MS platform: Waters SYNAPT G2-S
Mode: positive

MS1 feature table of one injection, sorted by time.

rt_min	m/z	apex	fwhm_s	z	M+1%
20.57	708.111	2.5e2	9	-	-
20.57	288.082	2.4e2	14	-	-
20.57	363.306	2.4e2	12	-	-
20.57	667.566	2.3e2	11	-	-
20.59	403.092	3.5e2	6	-	-
20.59	667.576	2.7e2	29	-	-
20.59	297.040	2.5e2	6	-	-
20.61	422.464	5.2e2	3	-	-
20.61	284.990	3.6e2	32	-	-
20.62	159.968	2.3e2	15	-	-
20.64	282.088	4.0e2	88	-	-
20.64	658.499	2.7e2	29	-	-
20.66	473.126	3.0e2	29	-	-
20.66	529.509	2.5e2	11	-	-
20.68	368.419	3.0e2	9	-	-
20.68	663.442	2.3e2	15	-	-
20.68	182.055	2.3e2	32	-	-
20.69	111.090	4.7e2	13	-	-
20.69	332.998	2.6e2	11	-	-
20.72	182.078	4.3e2	41	-	-
20.72	707.582	3.2e2	25	-	-
20.72	687.547	3.0e2	40	-	-
20.72	389.387	2.9e2	8	-	-
20.72	305.151	2.8e2	8	-	-
20.72	430.084	2.4e2	20	-	-
20.72	577.118	2.4e2	12	-	-
20.74	400.976	2.6e2	18	-	-
20.74	407.181	2.6e2	20	-	-
20.77	266.994	3.2e2	40	-	-
20.77	389.086	2.8e2	21	-	-
20.77	531.524	2.7e2	39	-	-
20.79	209.150	4.1e2	6	-	-
20.79	394.433	3.1e2	21	-	-
20.81	221.081	2.9e2	33	-	-
20.82	631.101	3.7e2	64	-	-
20.82	803.225	3.5e2	10	-	-
20.82	386.117	3.2e2	48	-	-
20.82	306.302	2.5e2	14	-	-
20.82	529.505	2.4e2	23	-	-
20.84	402.092	5.0e2	9	-	-
20.84	423.157	4.8e2	13	-	-
20.84	334.129	3.5e2	11	-	-
20.86	637.456	2.6e2	72	-	-
20.86	327.376	2.5e2	20	-	-
20.88	522.588	4.3e2	29	-	-
20.88	533.334	3.1e2	5	-	-
20.88	446.126	3.1e2	44	-	-
20.88	403.104	2.8e2	15	-	-
20.88	214.251	2.3e2	18	-	-
20.89	542.555	4.4e2	17	-	-
20.91	284.994	2.5e2	17	-	-
20.93	402.404	5.2e2	20	1	43
20.93	803.232	3.4e2	12	-	-
20.93	416.029	2.9e2	23	-	-
20.93	409.175	2.5e2	17	-	-
20.93	393.242	2.4e2	41	-	-
20.94	783.137	3.0e2	29	-	-
20.94	707.128	3.0e2	17	-	-
20.94	430.438	2.8e2	10	-	-
20.94	321.125	2.7e2	18	-	-
20.94	302.099	2.4e2	26	-	-
20.96	334.134	3.5e2	12	-	-
20.96	130.157	3.4e2	14	-	-
20.99	240.228	3.9e2	31	-	-
20.99	651.559	3.7e2	24	-	-
20.99	163.072	3.1e2	11	-	-
20.99	542.557	2.9e2	8	-	-
20.99	154.083	2.8e2	12	-	-
20.99	284.990	2.7e2	11	-	-
20.99	547.349	2.4e2	9	-	-
20.99	468.382	2.2e2	12	-	-
21.01	144.100	4.5e2	14	-	-
21.01	363.366	4.2e2	70	-	-
21.01	295.124	4.0e2	22	-	-
21.01	502.491	3.5e2	18	-	-
21.01	217.101	3.2e2	8	-	-
21.01	424.198	2.8e2	13	-	-
21.01	139.121	2.5e2	17	-	-
21.01	278.097	2.5e2	12	-	-
21.02	253.222	4.1e2	12	-	-
21.02	226.106	3.8e2	6	-	-
21.02	472.444	3.6e2	24	-	-
21.02	403.096	3.4e2	11	-	-
21.02	631.104	2.9e2	21	-	-
21.02	430.432	2.5e2	31	-	-
21.02	305.039	2.2e2	17	-	-
21.04	334.130	4.7e2	10	-	-
21.04	763.200	3.6e2	7	-	-
21.04	318.072	2.5e2	23	-	-
21.06	571.592	2.7e2	25	-	-
21.06	361.069	2.4e2	8	-	-
21.08	836.213	4.8e2	5	-	-
21.08	376.349	3.6e2	10	-	-
21.08	365.152	3.2e2	9	-	-
21.08	556.432	2.2e2	15	-	-
21.09	692.593	4.5e2	11	-	-
21.09	277.098	2.9e2	21	-	-
21.09	310.160	2.2e2	11	-	-
21.11	373.178	2.9e2	20	-	-
21.11	283.044	2.5e2	9	-	-
